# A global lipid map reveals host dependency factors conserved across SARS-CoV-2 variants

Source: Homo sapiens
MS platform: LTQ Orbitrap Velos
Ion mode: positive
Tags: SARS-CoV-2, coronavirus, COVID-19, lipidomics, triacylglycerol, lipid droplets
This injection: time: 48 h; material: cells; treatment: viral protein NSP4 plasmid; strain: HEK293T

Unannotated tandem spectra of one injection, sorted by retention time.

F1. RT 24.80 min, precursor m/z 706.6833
<x>184.0417 299.2620 356.4040 357.3885 451.2695 454.3311 468.2716 554.4713 565.6092 579.6024 580.3511 588.6099 630.7633 648.0082 648.8544 662.7141 670.5947 675.6487 684.3403 687.8316 688.6047 689.4290</x>
<int>92.5 15.7 26.4 16.6 19.5 18.7 12.7 11.6 55.5 32.1 100.0 11.7 39.9 20.5 40.6 17.3 12.9 63.6 20.2 12.2 90.9 25.8</int>

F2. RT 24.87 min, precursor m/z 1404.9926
<x>505.6668 561.5149 647.7595 764.5669 811.6031 815.4633 824.7130 826.3779 837.6224 840.4695 851.5931 960.8728 1011.8086 1013.4700 1138.2188 1161.7415 1214.8724 1238.0591 1345.8558 1346.7527 1371.3219 1387.1962</x>
<int>62.3 58.1 29.0 78.4 31.7 44.9 43.4 100.0 43.4 81.0 30.1 30.0 36.9 26.0 43.2 43.9 37.2 28.6 94.5 35.8 26.6 42.3</int>

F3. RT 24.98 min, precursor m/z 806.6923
<x>184.0405 185.0359 186.1263 787.7217 788.6635</x>
<int>100.0 16.6 3.9 5.9 5.1</int>

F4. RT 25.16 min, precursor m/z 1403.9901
<x>552.4291 572.3043 675.3333 694.5742 799.5157 825.3302 829.3917 843.5945 855.7135 881.5334 902.2676 1011.8947 1118.7642 1121.6957 1174.9794 1212.0309 1302.2059 1367.1936 1394.7446</x>
<int>13.6 98.5 31.7 72.3 47.5 100.0 23.1 39.0 15.5 68.8 12.5 33.0 39.8 37.0 57.4 49.0 33.9 74.7 86.3</int>

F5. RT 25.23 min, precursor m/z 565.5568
<x>113.1435 123.1298 125.1424 127.1582 137.1450 141.0858 151.1869 155.1328 165.1098 169.1455 183.2299 197.1349 211.1581 239.1952 253.2939 257.2823 291.2632 297.2943 308.1326 309.2574 327.3776 547.6642</x>
<int>18.8 11.3 5.1 24.5 5.3 28.8 5.3 23.0 5.2 36.7 22.9 23.9 11.6 29.5 55.3 7.0 62.2 61.5 9.6 100.0 4.9 3.6</int>

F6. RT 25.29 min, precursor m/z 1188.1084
<x>496.4165 498.4995 509.6164 584.2925 585.3369 605.5231 613.2856 708.5913 774.5323 775.5790 845.6307 861.6989 868.5129 876.6087 1041.9008 1045.0889 1051.6270 1149.0804 1150.0471 1151.1418 1152.2198 1170.9738</x>
<int>49.1 100.0 51.7 45.0 62.3 64.4 78.7 57.6 47.4 93.5 94.6 54.9 64.6 74.8 63.7 51.7 40.6 76.1 41.4 44.7 43.9 46.9</int>

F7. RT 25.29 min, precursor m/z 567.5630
<x>123.1504 127.0839 137.1004 142.1875 156.1995 169.2065 170.2137 183.1102 197.1734 198.2415 239.2268 253.2390 254.3033 255.2445 257.2827 282.7217 291.3367 292.2849 298.2985 309.3791 310.3497 311.3568</x>
<int>21.3 47.3 10.7 16.6 31.1 35.6 22.9 23.7 23.3 26.6 36.2 33.6 36.5 10.6 9.6 9.7 18.6 24.3 44.3 57.0 100.0 37.7</int>

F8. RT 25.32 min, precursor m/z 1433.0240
<x>557.3673 562.6552 577.0267 748.6434 836.9403 839.6027 844.3073 847.5458 851.5106 854.4839 857.5819 858.6140 871.5901 872.2930 878.6915 885.4257 911.0626 1176.9783 1204.3239 1372.4020 1374.5753 1401.3094</x>
<int>11.4 7.7 5.7 16.5 15.2 22.6 40.1 19.8 19.6 42.6 72.7 100.0 48.4 34.2 9.0 17.6 6.9 10.9 27.6 25.1 23.9 7.4</int>

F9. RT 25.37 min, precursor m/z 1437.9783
<x>95.0860 97.1017 109.1018 121.1013 135.1178 176.9943 195.0042 237.2227 251.2397 256.9582 265.2551 274.9696 312.7109 561.4873 575.5038 585.2244 589.5192 603.5380 849.4656 863.4850 1341.4133 1376.7953</x>
<int>5.4 3.2 4.3 2.4 4.0 3.3 3.3 4.6 2.5 9.7 4.1 100.0 1.9 8.0 39.5 2.7 40.9 10.4 3.1 2.9 2.1 2.0</int>

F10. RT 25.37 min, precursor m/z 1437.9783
<x>561.5297 563.6351 575.5576 587.6421 589.5746 601.6907 603.5719 821.5370 831.4509 835.5009 837.7034 845.5714 847.5240 849.5302 851.6285 861.5613 862.9711 863.5895 864.2321 875.5632 877.5157 891.6476</x>
<int>7.0 1.1 35.4 1.2 38.5 2.5 7.6 1.1 2.7 21.4 3.3 3.5 1.1 100.0 1.8 2.2 10.8 94.0 2.2 4.6 21.7 1.3</int>

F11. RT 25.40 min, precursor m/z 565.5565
<x>127.0785 141.1305 151.1897 155.1235 169.2044 197.2477 211.2087 225.2816 239.2475 251.2926 267.3044 281.3354 282.2751 297.2496 308.6809 309.3307 325.3684 327.3817 492.4227 546.8232 547.5554 548.3631</x>
<int>15.6 17.2 4.6 18.3 19.5 19.8 8.4 7.2 17.7 2.7 5.9 33.4 9.4 46.4 8.9 100.0 6.2 13.3 2.8 6.8 14.0 4.3</int>

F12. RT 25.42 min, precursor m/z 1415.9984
<x>549.6610 564.6080 576.5928 821.5966 823.5679 835.6069 838.3682 839.6322 849.5376 850.6273 851.6337 852.6290 853.6652 866.4845 867.7767 869.3472 875.6510 877.5654 1159.9716 1161.8621 1187.9666 1386.3171</x>
<int>10.7 11.6 14.2 17.1 10.5 11.2 24.4 11.3 100.0 20.6 61.2 38.9 26.2 15.0 11.1 13.5 27.1 31.4 12.4 20.4 15.7 13.7</int>

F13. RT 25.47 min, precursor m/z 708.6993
<x>184.2145 359.6849 422.7552 441.9039 488.5249 498.6876 541.5669 584.6038 632.8388 634.8847 636.8539 648.7131 650.7484 652.4629 654.7999 665.6741 672.7565 675.6954 676.8743 689.7359 690.7475 691.7470</x>
<int>19.0 7.5 8.4 7.5 11.0 13.7 8.9 11.7 100.0 18.1 7.9 34.8 69.5 23.2 6.9 16.9 7.8 7.9 18.3 13.5 17.0 5.1</int>

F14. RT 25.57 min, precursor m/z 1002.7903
<x>399.2794 400.4879 438.1704 476.4372 504.3644 606.7225 656.7561 657.7131 720.6586 738.6775 748.8774 766.6288 819.8326 878.7613 911.7968 935.0197 942.9095 966.8157 983.8328 984.7741 985.8234 986.8607</x>
<int>7.4 11.0 8.7 10.0 30.2 12.1 15.5 12.6 7.4 48.5 10.3 33.7 30.5 9.7 8.4 13.0 14.3 12.3 81.8 100.0 25.6 8.4</int>

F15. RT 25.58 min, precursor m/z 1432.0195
<x>575.3211 577.5903 579.4363 737.5225 831.5151 839.4161 843.6083 851.5035 853.5623 855.6813 857.4596 867.3818 871.6753 879.7222 883.7808 951.6997 1104.1437 1153.6088 1193.8468 1299.1097 1373.1490 1414.4557</x>
<int>29.3 41.8 38.0 32.4 38.6 40.5 31.5 26.2 44.4 22.7 100.0 15.6 89.7 24.6 19.1 20.1 33.9 43.4 13.1 38.6 51.1 15.8</int>

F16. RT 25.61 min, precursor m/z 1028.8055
<x>478.5143 494.3850 504.5041 522.2718 605.7941 650.7678 682.8234 690.6334 746.6427 764.6638 776.5292 842.8859 844.8137 845.8470 968.0392 968.7789 969.8474 978.9626 982.8923 994.0687 998.9121 1010.9094</x>
<int>5.8 3.8 29.9 11.3 6.2 6.4 6.3 5.6 32.2 100.0 4.4 4.5 10.2 32.2 9.7 40.0 15.6 4.0 9.1 5.7 11.0 14.5</int>

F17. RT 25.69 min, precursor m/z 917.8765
<x>101.9851 268.3006 338.3063 367.3328 367.4001 580.5790 605.5999 618.5948 899.8677 917.8781</x>
<int>1.5 4.6 9.4 100.0 1.1 1.3 42.6 2.1 1.0 36.4</int>

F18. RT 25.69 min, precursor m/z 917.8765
<x>268.3058 338.2963 580.5860 605.8831 618.6205 899.8898 917.8859</x>
<int>1.2 1.4 1.4 100.0 2.4 13.9 1.1</int>

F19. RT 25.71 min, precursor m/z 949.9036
<x>268.3081 338.4165 399.6693 605.6943 606.3064 931.8899</x>
<int>2.8 1.1 100.0 78.2 36.8 1.4</int>

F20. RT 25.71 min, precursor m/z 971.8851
<x>634.7531 841.0185 896.0275 940.0507 941.0203 953.9694 955.0620</x>
<int>2.6 4.3 2.7 100.0 44.4 5.2 3.3</int>

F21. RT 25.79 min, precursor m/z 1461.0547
<x>577.5829 590.5354 851.5911 853.7072 854.5585 858.5199 865.5829 867.5231 868.5861 871.4810 872.5651 873.2400 877.4070 882.6713 883.8190 885.5310 886.6176 899.1018 900.6178 1204.9601 1206.1167 1402.9463</x>
<int>14.7 18.5 17.4 51.9 58.5 20.5 18.3 88.3 55.0 100.0 84.2 20.2 14.2 18.0 18.0 95.2 86.5 19.6 15.4 22.5 20.6 16.1</int>

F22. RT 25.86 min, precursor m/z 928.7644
<x>125.0002 184.0737 185.0773 186.0781 910.6648</x>
<int>3.1 100.0 19.5 5.6 4.8</int>

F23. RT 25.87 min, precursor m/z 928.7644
<x>441.2889 506.2529 618.3720 644.5808 645.6725 646.6236 663.7668 664.6512 671.6337 672.7057 796.6479 868.7379 870.8100 880.6467 882.8259 885.1786 892.7488 898.7199 910.7018 911.8146 928.7643</x>
<int>0.6 2.9 0.7 0.8 2.6 2.3 0.9 1.1 0.8 0.8 2.3 1.6 0.9 0.9 0.6 0.6 0.7 1.1 42.3 6.4 100.0</int>

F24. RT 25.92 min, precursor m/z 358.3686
<x>107.9433 177.1900 189.2312 246.7994 282.2618 290.8818 298.1702 299.1513 315.6810 330.2702 339.3773 340.3946 341.2724 358.3651</x>
<int>1.2 2.9 1.1 6.1 6.6 1.9 26.1 1.9 6.7 2.1 45.6 71.3 21.9 100.0</int>

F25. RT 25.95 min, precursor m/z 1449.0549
<x>550.8303 577.4536 719.5207 827.4563 845.4474 850.5090 852.5969 853.5103 854.5134 855.5140 856.4784 870.3479 871.5741 872.5044 873.4817 874.4991 878.5042 884.5588 899.4601 900.4688 1144.6609 1431.1842</x>
<int>16.8 29.3 22.2 23.5 41.9 34.2 14.1 33.8 82.8 42.9 49.4 13.9 100.0 87.2 87.8 70.4 25.7 15.2 33.2 33.8 14.6 45.9</int>

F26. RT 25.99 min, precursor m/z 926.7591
<x>476.4713 504.2973 522.5165 616.6642 621.5078 643.6016 644.5948 653.6360 662.6097 674.7556 690.6938 691.7234 743.7734 839.6390 844.4888 858.5464 866.8553 867.8220 868.7861 896.8976 908.6911 910.0863</x>
<int>31.2 10.9 12.1 10.6 8.2 49.6 27.9 9.7 52.1 24.4 44.7 7.8 19.5 8.1 9.5 12.3 52.6 100.0 34.5 9.4 51.2 10.9</int>

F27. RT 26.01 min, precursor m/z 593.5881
<x>113.1045 127.0668 137.0802 141.0803 151.1355 155.1230 169.1284 183.1934 211.2337 225.1493 239.2992 263.2663 281.2766 291.2875 295.3275 297.1981 309.2331 313.2918 319.3754 325.3549 337.3165 353.3903</x>
<int>15.1 16.3 9.2 30.5 10.2 47.8 41.7 20.7 10.3 49.9 16.1 34.1 100.0 11.8 10.0 10.4 24.7 9.8 13.5 15.8 16.7 74.4</int>

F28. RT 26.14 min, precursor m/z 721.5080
<x>91.9465 97.1014 160.0155 184.0738 185.0774 193.9115 323.9744 334.2321 433.6963 465.2310 480.9594 487.9664 491.5313 514.2036 537.8301 572.6205 590.7050 634.9984 674.1655</x>
<int>3.7 4.2 4.6 100.0 11.3 4.0 7.2 4.2 4.3 5.5 3.9 4.1 4.5 4.0 4.0 4.5 4.2 4.3 4.8</int>

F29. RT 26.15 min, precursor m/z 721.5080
<x>184.1126 185.0682 397.2494 437.2494 438.3068 465.3121 469.3188 520.4781 547.4638 549.4459 581.1069 591.7603 595.3976 597.6587 623.5699 636.1729 639.5647 660.8781 661.5652 663.6157 702.7473 703.6987</x>
<int>100.0 27.0 54.7 39.6 11.5 17.8 11.3 14.0 10.4 15.3 21.2 10.6 76.4 14.1 21.5 21.1 23.7 17.1 57.8 18.0 34.3 52.5</int>

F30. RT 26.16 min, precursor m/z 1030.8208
<x>480.3248 504.4714 508.4982 522.4871 692.7776 748.6102 766.6678 846.9587 847.8719 949.0055 962.8692 970.3127 970.9362 971.8204 972.7466 987.7629 995.0560 998.0249 1001.1312 1011.8649 1012.9668 1013.9640</x>
<int>34.6 26.4 17.5 9.3 7.3 17.6 100.0 13.5 20.2 75.5 36.9 16.0 43.4 18.2 8.7 5.3 8.0 5.8 14.1 7.0 20.1 8.4</int>

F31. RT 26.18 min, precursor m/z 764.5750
<x>268.2876 465.4423 467.5409 491.5541 493.4866 505.5422 507.5171 519.4863 521.4846 547.5794 549.5535 551.6169 575.5995 579.8128 603.6310 663.3051 701.6531 704.6383 729.7339 745.6848 746.6685 747.7454</x>
<int>1.5 52.6 6.5 8.5 100.0 1.5 3.5 20.5 40.7 36.2 8.0 1.9 23.1 1.7 16.5 1.9 1.5 2.2 2.1 20.8 24.0 23.5</int>

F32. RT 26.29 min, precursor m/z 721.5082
<x>103.9061 113.1193 148.0017 162.9664 167.9254 184.0741 185.0783 187.2413 208.0858 235.2662 368.1290 381.6574 394.1747 437.2094 488.6511 568.5382 618.9968 621.5237</x>
<int>4.9 4.7 4.7 4.6 4.6 100.0 15.9 5.6 5.4 6.2 5.9 6.1 5.2 5.0 5.7 5.3 5.5 5.8</int>

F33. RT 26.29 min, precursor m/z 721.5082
<x>184.0357 184.9833 364.2784 367.1321 397.3185 437.2563 461.5264 551.5609 579.6459 580.8176 595.3511 605.4967 623.5162 629.3934 633.3298 639.6091 652.7927 661.6345 685.5854 702.7340 703.6709 704.6291</x>
<int>100.0 20.4 17.3 11.7 16.3 50.3 11.2 10.3 16.7 10.6 39.8 13.8 26.7 10.9 13.4 16.0 10.7 45.8 12.9 28.2 35.4 15.6</int>

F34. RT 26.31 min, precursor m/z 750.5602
<x>184.0965 364.3170 387.3852 390.3176 392.4350 412.4348 479.5212 493.5092 549.6804 609.6390 626.6290 652.6089 663.4586 665.6696 668.2268 690.6703 692.6838 707.4659 714.8849 715.7170 732.5848 733.6453</x>
<int>19.1 40.1 25.7 37.6 31.8 11.8 12.5 13.4 15.8 13.2 17.4 20.2 41.2 22.9 11.7 43.3 53.2 78.1 18.0 15.6 100.0 25.6</int>

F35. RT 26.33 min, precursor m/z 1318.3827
<x>611.5975 879.3365 936.0499 1062.5271 1188.2656 1201.3796 1203.7437 1230.0724 1265.0431 1272.0192 1274.0380 1289.3503 1301.0659</x>
<int>19.9 48.7 69.6 39.4 36.9 17.0 22.1 37.1 10.4 28.8 40.0 46.5 100.0</int>

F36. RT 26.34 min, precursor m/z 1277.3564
<x>281.0661 325.0615 327.1109 341.0722 342.0477 355.1800 356.1128 357.1719 429.0970 430.0256 431.1510 503.0919 504.1376 505.2158 1006.2764 1027.0151 1218.3958 1220.6764 1223.5117 1260.1460 1261.0909 1269.7415</x>
<int>12.4 32.3 18.2 38.2 32.8 79.6 41.1 67.1 100.0 34.9 40.2 29.3 35.2 27.9 10.5 12.6 10.7 18.3 18.6 75.6 15.9 15.1</int>

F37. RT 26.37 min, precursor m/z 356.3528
<x>162.1280 165.0639 171.1683 206.2465 249.2664 268.2671 273.9500 295.9426 298.9826 312.3019 313.1063 315.2638 325.1594 325.8561 339.3904 356.3575</x>
<int>11.5 10.1 10.3 7.3 11.7 44.9 6.8 9.0 42.8 21.1 6.6 9.9 13.5 2.1 48.8 100.0</int>

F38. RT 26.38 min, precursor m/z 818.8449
<x>268.2998 533.6062 551.6663 552.3010 605.7289 800.8120</x>
<int>33.1 1.3 100.0 42.6 13.3 1.3</int>

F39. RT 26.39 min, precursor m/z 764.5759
<x>463.3391 465.4578 467.5021 491.3779 493.4126 495.5053 497.5953 507.4387 519.4460 521.4973 523.5319 547.4822 549.5786 575.5894 577.5519 623.4262 663.5972 674.5152 721.4656 745.5747 746.5844 747.6239</x>
<int>8.3 11.4 13.9 20.5 89.7 14.9 14.1 19.1 27.7 83.4 8.2 18.1 26.2 6.3 15.2 6.8 8.5 9.0 7.1 64.2 100.0 18.5</int>

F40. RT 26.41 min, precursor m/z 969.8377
<x>626.7352 657.6096 671.5367 685.5894 713.8016 863.6158 884.8101 886.7392 887.8033 909.6717 910.7299 911.8912 933.6749 952.0463</x>
<int>2.5 3.5 1.8 100.0 4.9 1.4 1.7 1.0 3.0 6.1 3.1 2.5 1.2 4.4</int>

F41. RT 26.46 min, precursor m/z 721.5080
<x>100.0020 156.8681 171.0935 171.8106 184.0739 185.0778 225.0276 250.7318 257.9178 276.1519 332.7523 390.3468 427.8020 443.4004 506.3217 625.9139</x>
<int>5.4 4.9 5.1 6.3 100.0 18.1 6.0 5.1 6.3 6.2 5.6 6.0 5.8 6.1 6.9 6.2</int>

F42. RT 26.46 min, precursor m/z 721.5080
<x>184.0527 185.1344 283.2117 345.2372 397.3246 433.2507 437.2868 464.2410 465.2499 517.5009 580.4072 595.3188 597.6072 601.5105 619.6306 623.4267 636.3854 639.5632 661.5259 663.3989 702.6954 703.6774</x>
<int>100.0 11.1 15.6 9.6 38.5 12.7 38.6 15.8 20.0 10.0 17.5 18.2 12.1 16.3 10.4 35.9 11.2 20.5 24.5 30.4 36.3 37.4</int>

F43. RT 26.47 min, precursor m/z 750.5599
<x>184.1293 364.2902 387.3578 390.3114 392.3925 493.1859 494.5125 507.6745 522.4658 540.5532 605.7440 609.4871 610.6053 626.6403 663.5840 668.1542 692.5613 706.6480 707.6218 714.8256 731.9837 732.7867</x>
<int>26.0 49.8 30.1 16.1 24.7 17.4 20.0 26.0 34.4 18.0 12.9 17.1 13.5 42.2 34.1 15.5 53.2 18.0 85.4 17.5 22.4 100.0</int>

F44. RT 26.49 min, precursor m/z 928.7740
<x>450.3727 478.3998 496.4336 574.4827 627.4958 643.5767 644.7197 645.5947 655.6714 671.7009 672.6331 690.6101 718.5772 745.9091 797.4986 868.2573 868.9830 880.6753 898.5737 910.1026 910.7403 911.6791</x>
<int>4.4 10.2 12.0 3.1 4.4 11.1 7.6 7.5 3.3 7.1 19.0 16.2 3.4 3.2 3.6 3.8 6.5 8.7 4.0 8.4 100.0 21.0</int>

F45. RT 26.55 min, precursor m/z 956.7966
<x>478.4456 505.4841 506.4211 523.6003 609.5873 637.5460 657.7050 658.5845 659.5729 674.6180 691.6981 692.7599 700.7341 702.5959 821.4681 896.7310 897.8098 898.8192 910.8533 913.7653 938.0043 938.8631</x>
<int>51.3 20.0 55.4 18.4 16.3 18.1 48.5 38.4 15.1 49.1 21.1 28.3 17.5 16.1 16.7 37.9 24.0 16.0 79.6 100.0 23.7 43.6</int>

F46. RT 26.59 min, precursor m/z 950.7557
<x>95.0859 97.1012 109.1013 146.9820 413.2067 433.4408 441.2372 467.2545 609.4262 745.7079 767.6898 891.6826 950.7597</x>
<int>2.3 1.7 1.2 100.0 1.3 1.9 1.1 2.4 1.3 41.7 59.7 21.3 9.9</int>

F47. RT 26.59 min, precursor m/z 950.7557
<x>745.7759 767.7554 891.6473 892.3004</x>
<int>1.9 25.3 100.0 85.3</int>

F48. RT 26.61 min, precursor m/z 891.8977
<x>146.9823 268.3006 338.3063 341.3534 341.4142 605.5995 767.6890 891.8993</x>
<int>2.6 6.1 12.9 100.0 1.1 74.3 1.1 4.9</int>

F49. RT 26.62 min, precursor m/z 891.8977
<x>268.3228 341.6646 605.6940 606.3054 767.7670 873.8619</x>
<int>4.4 100.0 80.3 38.1 7.6 1.1</int>

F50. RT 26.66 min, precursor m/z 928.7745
<x>496.4595 504.4811 522.5728 590.4884 605.5849 643.6545 645.7236 646.7855 664.5964 671.5348 672.6846 675.3489 690.6598 745.8525 867.6853 868.8106 869.8892 870.7740 898.8805 910.8521 911.8038 927.1193</x>
<int>8.4 24.3 18.3 5.9 6.0 20.4 7.4 13.8 41.3 18.0 14.7 9.2 8.3 8.1 6.0 15.4 8.6 7.5 13.0 100.0 22.2 8.4</int>

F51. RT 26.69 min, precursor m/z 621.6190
<x>113.0877 141.1207 155.1094 169.1275 183.1795 197.2231 225.1887 239.2041 253.3039 263.2848 266.3131 281.3031 297.2706 309.2545 322.3966 323.3401 338.3599 347.4097 381.4085 552.7115 603.6751 604.5057</x>
<int>29.8 49.0 47.5 33.1 36.6 22.0 51.1 15.1 38.8 33.7 23.3 88.3 26.3 84.3 32.2 19.4 55.5 22.2 74.7 16.0 100.0 22.1</int>

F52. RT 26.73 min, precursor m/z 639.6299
<x>283.2244 284.2921 311.3806 312.3566 369.2155 373.4591 397.4292 408.3922 415.3672 526.9745 552.7544 555.4868 579.3939 581.6387 603.6706 604.5162 620.6243 621.6896 622.5992 623.3530 630.5772 639.6300</x>
<int>26.2 20.7 31.2 16.7 11.1 4.0 7.6 3.8 3.8 6.3 4.1 5.8 10.3 8.9 5.8 7.9 5.1 100.0 6.0 3.8 8.7 80.4</int>

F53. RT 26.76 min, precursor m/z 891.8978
<x>268.3008 338.3065 341.3536 605.6000 891.9001</x>
<int>7.1 15.4 100.0 70.0 3.5</int>

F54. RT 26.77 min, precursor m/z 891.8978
<x>268.3027 605.6935 606.3051 767.8267</x>
<int>5.5 100.0 46.7 1.8</int>

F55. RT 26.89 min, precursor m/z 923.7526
<x>321.1859 341.4030 579.6622 625.6954 627.7374 637.8225 641.5701 665.7249 667.6407 669.4445 673.4717 695.8570 740.8827 782.8652 838.7968 863.7539 864.8350 865.6310 893.6539 905.4525 906.0580 907.1774</x>
<int>11.8 21.3 19.6 6.3 8.3 26.8 17.9 8.4 13.4 7.9 6.6 10.3 12.2 6.5 13.8 27.4 100.0 17.8 7.1 28.3 33.6 8.2</int>

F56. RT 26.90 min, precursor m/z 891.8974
<x>268.3005 338.3062 341.3533 605.5994 891.8986</x>
<int>6.2 13.4 100.0 75.7 4.9</int>

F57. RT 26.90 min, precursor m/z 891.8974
<x>268.3040 605.7376 606.3574 891.8843</x>
<int>5.1 100.0 33.3 1.6</int>

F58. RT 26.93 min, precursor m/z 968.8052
<x>490.4282 504.4500 655.6168 681.7358 682.9684 704.6404 718.7573 732.6005 741.9919 755.1324 785.8429 803.9873 826.6628 850.6890 881.4868 883.6354 886.6503 908.6948 909.9734 910.7922 928.0458 951.1514</x>
<int>48.4 30.5 15.1 22.1 28.5 15.4 41.1 26.7 15.1 14.3 20.0 13.9 23.0 15.2 15.8 21.2 45.3 100.0 20.3 20.9 18.3 68.4</int>

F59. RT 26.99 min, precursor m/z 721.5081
<x>184.0499 268.3097 352.3109 353.2569 364.4087 383.4653 437.2576 439.3679 465.2678 492.5403 559.4303 580.6972 597.5628 623.6513 633.4767 639.3525 647.4276 661.7311 663.2496 663.8527 703.7516 704.7459</x>
<int>100.0 12.8 17.1 16.5 15.2 23.3 35.9 15.6 14.1 12.7 12.1 17.2 26.2 25.9 19.8 22.4 15.7 20.9 34.5 12.7 96.3 23.0</int>

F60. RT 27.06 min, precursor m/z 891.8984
<x>268.2979 605.7005 606.3066 873.9542</x>
<int>5.2 100.0 47.9 1.1</int>

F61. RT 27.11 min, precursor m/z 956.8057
<x>478.3693 496.4963 644.5363 645.9577 656.0010 657.5375 658.6044 672.6505 690.7796 699.7460 700.6775 718.6500 728.7390 773.7390 812.6227 824.6014 853.7126 896.7976 898.4387 910.8284 926.8452 938.9788</x>
<int>68.6 46.5 15.8 13.5 12.3 67.6 47.6 25.0 16.7 16.1 64.3 100.0 19.7 18.4 15.0 12.2 17.1 27.6 33.9 38.1 11.9 47.7</int>

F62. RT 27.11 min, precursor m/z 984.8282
<x>125.0000 184.0450 184.0739 184.0979 185.0775 186.0782</x>
<int>2.7 1.1 100.0 1.5 18.7 5.3</int>

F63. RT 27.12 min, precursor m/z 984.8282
<x>478.2487 505.4503 506.3130 523.3416 637.5166 671.6494 702.6016 719.7133 720.6004 731.5540 732.6258 924.7189 926.7860 938.8265 941.6264 966.0007 966.9940</x>
<int>29.7 26.3 100.0 26.9 35.8 28.2 61.5 71.5 98.3 77.9 87.6 50.2 31.5 57.5 84.0 47.1 37.3</int>
